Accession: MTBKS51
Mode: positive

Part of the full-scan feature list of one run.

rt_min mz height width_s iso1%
16.23 662.661 2.5e2 12 -
16.24 574.432 2.3e2 6 -
16.24 545.476 2.3e2 11 -
16.24 435.372 2.2e2 67 -
16.24 465.418 2.2e2 4 -
16.24 517.448 2.0e2 6 -
16.24 609.615 2.3e2 46 -
16.25 628.200 5.0e2 4 -
16.25 447.371 2.3e2 51 -
16.25 598.540 2.1e2 5 -
16.26 630.199 2.7e2 3 45
16.26 589.554 2.6e2 11 -
16.27 455.410 2.2e2 4 -
16.30 440.370 2.8e2 3 -
16.32 1213.569 8.8e3 3 71
16.32 608.285 7.9e3 3 -
16.32 609.308 2.1e3 5 15
16.32 607.881 1.8e3 3 -
16.32 606.286 1.6e3 7 -
16.32 655.281 9.2e2 4 45
16.32 639.285 9.0e2 4 41
16.32 1212.562 5.6e2 5 -
16.32 623.293 4.1e2 4 35
16.32 622.284 3.2e2 6 -
16.32 1235.550 3.1e2 3 83
16.32 673.291 2.6e2 5 44
16.32 1229.569 2.4e2 4 -
16.32 1261.557 2.4e2 4 96
16.32 671.277 2.3e2 5 47
16.32 638.281 2.3e2 5 -
16.32 1819.871 2.0e2 3 133
16.35 586.526 3.1e2 17 -
16.36 525.515 2.8e2 14 -
16.36 570.484 2.8e2 19 -
16.36 585.477 2.5e2 2 -
16.37 926.582 8.8e2 4 53
16.37 931.538 2.4e2 4 -
16.37 556.479 2.2e2 5 -
16.38 440.362 2.5e2 3 -
16.38 598.532 2.2e2 12 -
16.40 511.500 2.3e2 4 -
16.40 583.600 2.2e2 31 -
16.40 832.634 2.2e2 7 61
16.41 549.516 3.0e2 37 -
16.44 479.434 2.4e2 14 -
16.44 621.610 2.3e2 4 -
16.44 481.448 2.1e2 7 -
16.44 635.630 2.1e2 84 -
16.45 788.609 3.3e2 7 49
16.45 572.519 2.9e2 3 -
16.46 614.542 4.1e2 16 -
16.46 477.413 2.2e2 9 -
16.46 575.539 2.1e2 9 -
16.46 465.418 2.0e2 12 -
16.47 744.584 4.1e2 7 50
16.47 490.438 2.3e2 16 -
16.47 542.461 2.2e2 12 -
16.47 547.503 2.1e2 15 -
16.48 572.511 3.2e2 4 -
16.48 467.435 2.0e2 4 -
16.49 623.628 2.1e2 16 -
16.51 700.564 4.9e2 7 46
16.51 511.501 2.2e2 9 -
16.51 447.335 4.4e2 2 -
16.51 482.463 3.8e2 12 -
16.51 605.588 2.7e2 2 -
16.51 621.616 2.5e2 5 -
16.52 440.367 2.5e2 14 -
16.52 556.473 2.2e2 5 -
16.53 491.433 2.2e2 16 -
16.54 656.551 5.7e2 3 -
16.54 607.593 3.0e2 5 -
16.54 466.436 2.9e2 22 -
16.54 481.456 2.0e2 3 -
16.55 482.468 3.2e2 5 -
16.55 589.550 2.4e2 16 -
16.55 626.556 2.2e2 12 -
16.55 526.436 2.2e2 12 -
16.57 612.518 5.5e2 5 48
16.57 670.596 2.5e2 5 -
16.58 668.206 6.8e2 3 65
16.58 667.200 5.9e2 4 -
16.58 101.073 4.4e2 121 -
16.58 568.483 4.1e2 6 43
16.60 610.188 1.1e3 8 61
16.61 664.665 2.0e2 3 -
16.62 524.496 7.2e2 3 -
16.62 529.431 2.7e2 9 -
16.62 485.388 2.3e2 9 -
16.62 447.365 2.3e2 11 -
16.63 485.393 2.6e2 81 -
16.64 563.529 2.9e2 3 -
16.64 436.393 2.3e2 66 -
16.66 391.281 2.4e3 4 -
16.66 392.292 9.5e2 4 -
16.66 149.027 7.3e2 4 13
16.66 279.165 4.2e2 4 -
16.66 803.548 3.6e2 3 50
16.66 481.447 2.3e2 23 -
16.67 413.272 6.4e2 4 26
